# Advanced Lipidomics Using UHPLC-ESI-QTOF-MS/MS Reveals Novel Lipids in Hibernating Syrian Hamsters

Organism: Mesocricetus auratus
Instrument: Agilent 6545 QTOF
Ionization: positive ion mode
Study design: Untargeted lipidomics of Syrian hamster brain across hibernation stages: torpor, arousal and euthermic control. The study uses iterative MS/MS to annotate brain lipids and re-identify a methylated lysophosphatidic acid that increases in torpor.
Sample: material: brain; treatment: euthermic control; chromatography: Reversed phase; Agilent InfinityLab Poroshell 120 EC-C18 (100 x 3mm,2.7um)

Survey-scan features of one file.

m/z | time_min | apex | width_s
119.089 | 12.46 | 1.1e3 | 31
711.629 | 12.46 | 1.0e3 | 24
958.739 | 12.46 | 9.5e2 | 11
840.728 | 12.46 | 7.7e2 | 16
837.729 | 12.48 | 2.9e3 | 21
955.806 | 12.48 | 2.8e3 | 10
167.154 | 12.48 | 1.9e3 | 390
746.563 | 12.48 | 1.2e3 | 38
580.577 | 12.48 | 1.1e3 | 18
868.760 | 12.48 | 9.3e2 | 33
1475.988 | 12.48 | 8.5e2 | 14
338.255 | 12.48 | 6.9e2 | 12
841.720 | 12.48 | 6.7e2 | 7
983.765 | 12.50 | 1.8e3 | 6
579.573 | 12.50 | 1.8e3 | 16
853.749 | 12.50 | 1.7e3 | 16
666.685 | 12.50 | 1.5e3 | 4
740.724 | 12.50 | 1.3e3 | 5
1052.871 | 12.50 | 1.0e3 | 4
771.644 | 12.50 | 8.8e2 | 7
800.657 | 12.50 | 7.9e2 | 4
659.596 | 12.50 | 7.7e2 | 6
1497.974 | 12.50 | 7.5e2 | 7
923.802 | 12.50 | 6.5e2 | 14
650.645 | 12.51 | 1.8e3 | 4
672.625 | 12.51 | 1.7e3 | 4
657.579 | 12.51 | 1.4e3 | 10
712.681 | 12.51 | 1.3e3 | 5
649.518 | 12.51 | 1.2e3 | 7
682.674 | 12.51 | 1.0e3 | 12
631.564 | 12.51 | 9.1e2 | 5
1523.988 | 12.51 | 9.0e2 | 5
693.650 | 12.51 | 8.6e2 | 12
737.677 | 12.51 | 6.2e2 | 5
725.641 | 12.53 | 4.8e3 | 7
684.614 | 12.53 | 3.0e3 | 7
1109.374 | 12.53 | 1.9e3 | 4
670.616 | 12.53 | 1.8e3 | 8
1037.797 | 12.53 | 1.6e3 | 8
867.763 | 12.53 | 1.6e3 | 24
628.590 | 12.53 | 1.6e3 | 6
1070.347 | 12.53 | 1.4e3 | 4
633.542 | 12.53 | 1.3e3 | 5
1068.348 | 12.53 | 1.3e3 | 5
627.603 | 12.53 | 1.0e3 | 6
439.414 | 12.53 | 1.0e3 | 4
1502.006 | 12.53 | 9.4e2 | 5
653.637 | 12.53 | 8.9e2 | 8
465.387 | 12.53 | 8.1e2 | 45
737.571 | 12.55 | 3.6e3 | 4
753.546 | 12.55 | 1.8e3 | 5
409.372 | 12.55 | 8.6e2 | 14
101.060 | 12.55 | 6.6e2 | 6
599.572 | 12.55 | 6.0e2 | 12
732.617 | 12.56 | 4.7e3 | 5
852.749 | 12.56 | 2.4e3 | 28
830.699 | 12.56 | 1.5e3 | 9
625.518 | 12.56 | 1.5e3 | 6
1451.992 | 12.56 | 1.1e3 | 4
971.752 | 12.56 | 9.6e2 | 13
751.657 | 12.56 | 9.6e2 | 16
698.617 | 12.56 | 8.2e2 | 6
760.864 | 12.56 | 6.7e2 | 6
410.325 | 12.56 | 6.4e2 | 8
927.775 | 12.56 | 5.9e2 | 6
953.791 | 12.58 | 2.0e3 | 11
575.501 | 12.58 | 1.1e3 | 18
1478.006 | 12.58 | 1.1e3 | 5
920.862 | 12.58 | 1.0e3 | 9
804.686 | 12.58 | 6.6e2 | 8
827.711 | 12.58 | 6.1e2 | 8
366.996 | 12.58 | 6.1e2 | 9
477.311 | 12.58 | 5.8e2 | 20
931.805 | 12.60 | 1.3e3 | 6
461.286 | 12.60 | 7.8e2 | 35
427.388 | 12.60 | 7.1e2 | 16
957.822 | 12.61 | 4.7e3 | 7
737.555 | 12.61 | 3.8e3 | 4
855.705 | 12.61 | 2.3e3 | 15
800.715 | 12.61 | 2.1e3 | 4
777.670 | 12.61 | 1.0e3 | 8
601.518 | 12.61 | 9.6e2 | 6
898.729 | 12.61 | 8.3e2 | 6
635.644 | 12.61 | 7.9e2 | 25
649.659 | 12.61 | 7.4e2 | 25
931.759 | 12.61 | 7.3e2 | 4
133.086 | 12.61 | 6.5e2 | 24
921.753 | 12.61 | 6.4e2 | 4
724.668 | 12.61 | 6.2e2 | 6
284.179 | 12.61 | 6.1e2 | 10
558.440 | 12.61 | 5.8e2 | 8
872.711 | 12.63 | 3.6e3 | 7
227.175 | 12.63 | 8.4e2 | 20
531.406 | 12.63 | 8.2e2 | 9
865.760 | 12.65 | 3.4e3 | 25
652.646 | 12.65 | 2.6e3 | 39
710.713 | 12.65 | 2.0e3 | 5
718.667 | 12.65 | 8.9e2 | 4
921.865 | 12.65 | 7.9e2 | 10
186.221 | 12.65 | 7.7e2 | 7
882.778 | 12.65 | 7.4e2 | 19
754.739 | 12.66 | 2.2e3 | 5
1183.392 | 12.66 | 1.9e3 | 5
696.685 | 12.66 | 1.5e3 | 11
1144.366 | 12.66 | 1.2e3 | 5
722.711 | 12.66 | 9.7e2 | 16
1187.390 | 12.66 | 8.2e2 | 4
158.154 | 12.66 | 8.1e2 | 36
846.694 | 12.66 | 7.2e2 | 5
477.366 | 12.66 | 5.8e2 | 9
803.685 | 12.66 | 5.6e2 | 6
676.985 | 12.66 | 5.4e2 | 9
985.779 | 12.68 | 5.2e3 | 8
683.629 | 12.68 | 5.0e3 | 6
647.559 | 12.68 | 2.5e3 | 6
642.602 | 12.68 | 2.2e3 | 6
663.533 | 12.68 | 1.3e3 | 7
814.679 | 12.68 | 8.6e2 | 19
625.591 | 12.68 | 8.2e2 | 5
318.279 | 12.68 | 8.1e2 | 14
279.159 | 12.68 | 7.1e2 | 8
999.784 | 12.68 | 6.9e2 | 9
154.141 | 12.68 | 6.9e2 | 7
351.194 | 12.68 | 6.0e2 | 12
396.307 | 12.68 | 5.8e2 | 6
453.430 | 12.70 | 1.7e3 | 6
944.753 | 12.70 | 1.0e3 | 6
132.139 | 12.70 | 7.8e2 | 23
959.764 | 12.70 | 6.9e2 | 5
152.107 | 12.70 | 6.3e2 | 18
550.628 | 12.70 | 5.3e2 | 8
1039.813 | 12.71 | 1.8e3 | 10
699.659 | 12.71 | 1.3e3 | 4
829.695 | 12.71 | 7.4e2 | 26
880.779 | 12.73 | 2.4e3 | 25
639.616 | 12.73 | 9.2e2 | 19
169.134 | 12.73 | 7.8e2 | 30
828.693 | 12.73 | 7.4e2 | 10
393.298 | 12.73 | 6.8e2 | 19
503.007 | 12.73 | 6.4e2 | 14
698.629 | 12.73 | 6.3e2 | 9
371.228 | 12.73 | 6.3e2 | 26
975.831 | 12.73 | 6.1e2 | 8
869.720 | 12.75 | 2.8e3 | 17
1480.020 | 12.75 | 8.9e2 | 6
895.734 | 12.75 | 7.5e2 | 14
840.735 | 12.75 | 6.6e2 | 5
323.043 | 12.75 | 6.3e2 | 11
779.721 | 12.75 | 5.3e2 | 7
1013.797 | 12.76 | 2.6e3 | 12
929.791 | 12.76 | 9.2e2 | 9
791.687 | 12.76 | 7.9e2 | 8
817.610 | 12.78 | 4.1e3 | 4
879.776 | 12.78 | 3.8e3 | 23
955.806 | 12.78 | 3.2e3 | 9
833.585 | 12.78 | 1.9e3 | 4
1258.412 | 12.78 | 1.9e3 | 4
212.201 | 12.78 | 9.3e2 | 99
839.745 | 12.78 | 9.3e2 | 20
739.658 | 12.78 | 9.0e2 | 31
392.989 | 12.78 | 6.5e2 | 10
882.568 | 12.78 | 6.5e2 | 11
586.461 | 12.78 | 5.7e2 | 8
603.533 | 12.80 | 1.5e3 | 11
1257.410 | 12.80 | 1.4e3 | 5
1452.994 | 12.80 | 1.0e3 | 4
740.716 | 12.80 | 8.7e2 | 9
762.693 | 12.80 | 7.7e2 | 5
933.821 | 12.80 | 5.7e2 | 6
933.765 | 12.81 | 2.6e3 | 4
959.837 | 12.81 | 1.9e3 | 11
768.753 | 12.81 | 1.1e3 | 15
1456.022 | 12.81 | 9.5e2 | 4
601.518 | 12.81 | 9.5e2 | 4
685.621 | 12.81 | 8.8e2 | 10
608.607 | 12.81 | 7.9e2 | 17
345.232 | 12.81 | 7.2e2 | 38
116.107 | 12.81 | 5.5e2 | 4
753.671 | 12.83 | 4.9e3 | 7
736.728 | 12.83 | 1.2e3 | 10
226.992 | 12.83 | 1.1e3 | 12
892.724 | 12.83 | 9.9e2 | 5
733.571 | 12.83 | 8.9e2 | 4
949.893 | 12.83 | 6.9e2 | 29
817.701 | 12.83 | 6.1e2 | 10
723.582 | 12.83 | 5.8e2 | 8
712.645 | 12.85 | 2.9e3 | 7
697.647 | 12.85 | 2.3e3 | 13
610.609 | 12.85 | 1.0e3 | 10
717.599 | 12.85 | 9.6e2 | 6
789.620 | 12.85 | 8.2e2 | 9
177.013 | 12.85 | 6.4e2 | 12
367.033 | 12.85 | 5.9e2 | 24
893.792 | 12.86 | 1.7e3 | 28
738.661 | 12.86 | 9.6e2 | 10
361.223 | 12.86 | 8.2e2 | 8
188.965 | 12.86 | 8.0e2 | 27
319.284 | 12.86 | 7.1e2 | 74
333.299 | 12.86 | 6.7e2 | 7
758.987 | 12.86 | 6.5e2 | 8
558.435 | 12.86 | 5.8e2 | 21
861.675 | 12.88 | 2.5e3 | 5
779.689 | 12.88 | 1.6e3 | 19
724.516 | 12.88 | 7.7e2 | 325
961.780 | 12.90 | 1.8e3 | 8
655.631 | 12.90 | 1.3e3 | 6
225.134 | 12.90 | 8.7e2 | 10
909.752 | 12.90 | 8.3e2 | 11
931.806 | 12.90 | 6.3e2 | 17
742.993 | 12.90 | 6.1e2 | 25
805.702 | 12.91 | 2.3e3 | 14
946.770 | 12.91 | 2.3e3 | 9
1332.430 | 12.91 | 1.5e3 | 4
842.708 | 12.91 | 1.5e3 | 12
967.699 | 12.91 | 1.1e3 | 9
764.676 | 12.91 | 9.4e2 | 11
847.662 | 12.91 | 7.6e2 | 12
498.401 | 12.91 | 6.6e2 | 19
921.754 | 12.91 | 6.2e2 | 9
469.315 | 12.91 | 5.9e2 | 27
607.603 | 12.93 | 1.4e3 | 22
863.638 | 12.93 | 8.1e2 | 10
895.788 | 12.93 | 7.6e2 | 8
110.084 | 12.95 | 9.0e2 | 17
962.910 | 12.96 | 1.7e3 | 8
776.569 | 12.96 | 7.1e2 | 7
329.018 | 12.96 | 5.4e2 | 11
800.972 | 12.96 | 5.4e2 | 29
738.744 | 12.98 | 2.2e3 | 7
782.770 | 12.98 | 2.1e3 | 6
831.717 | 12.98 | 1.4e3 | 14
746.699 | 12.98 | 9.5e2 | 5
413.266 | 12.98 | 8.7e2 | 99
790.691 | 12.98 | 7.2e2 | 5
765.678 | 12.98 | 6.4e2 | 6
824.744 | 12.98 | 6.2e2 | 6
822.764 | 12.98 | 5.6e2 | 4
1424.388 | 13.00 | 4.7e3 | 5
767.689 | 13.00 | 1.6e3 | 25
724.720 | 13.00 | 1.3e3 | 11
398.233 | 13.00 | 1.2e3 | 343
958.825 | 13.00 | 1.2e3 | 14
726.660 | 13.00 | 9.0e2 | 19
199.187 | 13.00 | 7.1e2 | 16
154.141 | 13.00 | 6.5e2 | 29
221.118 | 13.00 | 5.8e2 | 9
711.660 | 13.01 | 3.6e3 | 6
679.670 | 13.01 | 3.3e3 | 20
908.811 | 13.01 | 1.3e3 | 32
675.589 | 13.01 | 1.2e3 | 6
681.652 | 13.01 | 9.9e2 | 30
481.461 | 13.01 | 8.2e2 | 4
283.011 | 13.01 | 7.8e2 | 11
670.633 | 13.03 | 1.7e3 | 7
603.534 | 13.03 | 1.6e3 | 4
876.859 | 13.03 | 1.2e3 | 6
752.676 | 13.03 | 9.6e2 | 13
1458.039 | 13.03 | 8.8e2 | 4
1004.805 | 13.03 | 8.1e2 | 4
964.918 | 13.03 | 7.9e2 | 8
691.563 | 13.03 | 7.6e2 | 4
449.033 | 13.03 | 5.6e2 | 6
341.228 | 13.03 | 5.6e2 | 10
793.706 | 13.05 | 1.8e3 | 28
1407.448 | 13.05 | 1.4e3 | 4
234.185 | 13.05 | 1.2e3 | 195
1041.829 | 13.05 | 1.0e3 | 13
865.794 | 13.05 | 8.6e2 | 13
689.020 | 13.05 | 7.7e2 | 90
923.772 | 13.05 | 7.3e2 | 18
150.127 | 13.05 | 6.6e2 | 8
639.002 | 13.05 | 6.2e2 | 13
790.586 | 13.05 | 5.7e2 | 30
894.755 | 13.06 | 3.9e3 | 6
915.683 | 13.06 | 2.4e3 | 5
909.766 | 13.06 | 2.1e3 | 6
899.710 | 13.06 | 1.8e3 | 5
907.807 | 13.06 | 1.8e3 | 31
857.729 | 13.06 | 1.3e3 | 15
856.723 | 13.06 | 1.2e3 | 17
268.300 | 13.06 | 8.4e2 | 10
117.147 | 13.06 | 7.0e2 | 14
867.777 | 13.06 | 6.9e2 | 16
869.742 | 13.06 | 6.2e2 | 4
427.388 | 13.06 | 5.8e2 | 29
819.718 | 13.08 | 2.8e3 | 14
365.105 | 13.08 | 7.1e2 | 25
256.300 | 13.08 | 6.0e2 | 12
783.647 | 13.08 | 5.8e2 | 9
680.676 | 13.10 | 1.6e3 | 21
778.692 | 13.10 | 1.1e3 | 13
256.977 | 13.10 | 1.1e3 | 214
144.102 | 13.10 | 6.2e2 | 10
165.138 | 13.10 | 6.0e2 | 21
177.014 | 13.10 | 5.8e2 | 12
676.985 | 13.11 | 8.2e2 | 292
101.060 | 13.11 | 6.5e2 | 9
1030.821 | 13.11 | 6.5e2 | 5
484.410 | 13.11 | 5.6e2 | 12
796.731 | 13.11 | 5.3e2 | 7
371.163 | 13.13 | 1.8e3 | 357
845.733 | 13.13 | 1.8e3 | 13
336.311 | 13.13 | 8.6e2 | 54
409.372 | 13.13 | 8.5e2 | 44
921.824 | 13.13 | 7.4e2 | 15
496.983 | 13.13 | 7.4e2 | 16
599.461 | 13.13 | 6.8e2 | 11
409.003 | 13.13 | 6.0e2 | 16
963.796 | 13.15 | 2.8e3 | 9
357.147 | 13.15 | 1.6e3 | 346
969.715 | 13.15 | 1.6e3 | 9
953.742 | 13.15 | 1.6e3 | 9
133.086 | 13.15 | 7.4e2 | 22
922.765 | 13.15 | 7.0e2 | 7
1498.407 | 13.16 | 3.0e3 | 4
948.786 | 13.16 | 2.5e3 | 9
796.785 | 13.16 | 1.6e3 | 6
752.759 | 13.16 | 1.2e3 | 7
768.986 | 13.16 | 1.2e3 | 342
866.790 | 13.16 | 7.1e2 | 27
872.749 | 13.16 | 6.4e2 | 12
804.707 | 13.16 | 6.1e2 | 8
103.955 | 13.16 | 6.0e2 | 8
621.520 | 13.16 | 5.7e2 | 15
586.460 | 13.16 | 5.3e2 | 10
187.032 | 13.16 | 5.3e2 | 6
740.676 | 13.18 | 3.8e3 | 6
745.630 | 13.18 | 1.3e3 | 8
761.603 | 13.18 | 1.0e3 | 9
270.000 | 13.18 | 6.9e2 | 89
652.653 | 13.18 | 6.1e2 | 21
549.971 | 13.18 | 6.0e2 | 8
283.175 | 13.20 | 2.7e3 | 429
725.676 | 13.20 | 1.6e3 | 7
110.084 | 13.20 | 9.6e2 | 22
764.759 | 13.20 | 9.1e2 | 14
1112.904 | 13.20 | 7.4e2 | 7
766.692 | 13.21 | 2.0e3 | 9
230.248 | 13.21 | 1.2e3 | 355
771.645 | 13.21 | 9.1e2 | 9
788.615 | 13.21 | 8.5e2 | 44
309.228 | 13.21 | 6.8e2 | 33
790.587 | 13.21 | 6.7e2 | 10
262.981 | 13.21 | 6.4e2 | 15
297.987 | 13.21 | 6.3e2 | 13
184.133 | 13.21 | 5.9e2 | 11
807.718 | 13.23 | 4.2e3 | 11
465.387 | 13.23 | 9.1e2 | 51
787.620 | 13.23 | 8.2e2 | 6
635.634 | 13.23 | 7.1e2 | 15
157.975 | 13.23 | 5.9e2 | 11
453.165 | 13.23 | 5.7e2 | 19
673.025 | 13.23 | 5.6e2 | 5
891.672 | 13.25 | 1.3e3 | 17
389.397 | 13.25 | 9.3e2 | 337
393.008 | 13.25 | 9.2e2 | 139
101.060 | 13.25 | 6.0e2 | 5
949.881 | 13.25 | 5.9e2 | 4
525.015 | 13.25 | 5.5e2 | 6
1013.849 | 13.26 | 2.5e3 | 12
877.844 | 13.26 | 1.7e3 | 12
797.662 | 13.26 | 1.1e3 | 13
813.636 | 13.26 | 1.1e3 | 11
1086.887 | 13.26 | 9.5e2 | 11
972.822 | 13.26 | 9.4e2 | 12
819.791 | 13.26 | 7.3e2 | 6
393.299 | 13.26 | 6.5e2 | 41
215.983 | 13.26 | 6.3e2 | 19
120.984 | 13.26 | 5.8e2 | 11
987.836 | 13.26 | 5.6e2 | 4
792.707 | 13.28 | 2.5e3 | 11
296.295 | 13.28 | 6.9e2 | 8
361.223 | 13.28 | 5.4e2 | 10
925.779 | 13.29 | 5.0e3 | 16
959.837 | 13.29 | 1.9e3 | 7
951.755 | 13.29 | 1.8e3 | 4
775.622 | 13.29 | 7.5e2 | 14
889.708 | 13.29 | 7.4e2 | 12
371.228 | 13.29 | 5.5e2 | 22
859.750 | 13.31 | 3.9e3 | 13
818.723 | 13.31 | 1.4e3 | 12
935.838 | 13.31 | 1.1e3 | 25
716.551 | 13.31 | 8.0e2 | 229
415.273 | 13.31 | 6.9e2 | 9
758.988 | 13.31 | 6.1e2 | 29
137.108 | 13.31 | 6.1e2 | 5
1572.425 | 13.33 | 1.9e3 | 4
695.672 | 13.33 | 1.4e3 | 22
905.684 | 13.33 | 6.6e2 | 15
703.539 | 13.33 | 6.5e2 | 16
624.619 | 13.33 | 5.7e2 | 14
696.438 | 13.33 | 5.3e2 | 9
693.686 | 13.34 | 4.3e3 | 20
926.784 | 13.34 | 2.9e3 | 17
870.744 | 13.34 | 2.8e3 | 16
766.775 | 13.34 | 2.4e3 | 9
875.698 | 13.34 | 1.3e3 | 20
1032.840 | 13.34 | 1.3e3 | 9
1005.952 | 13.34 | 1.1e3 | 15
892.675 | 13.34 | 8.0e2 | 16
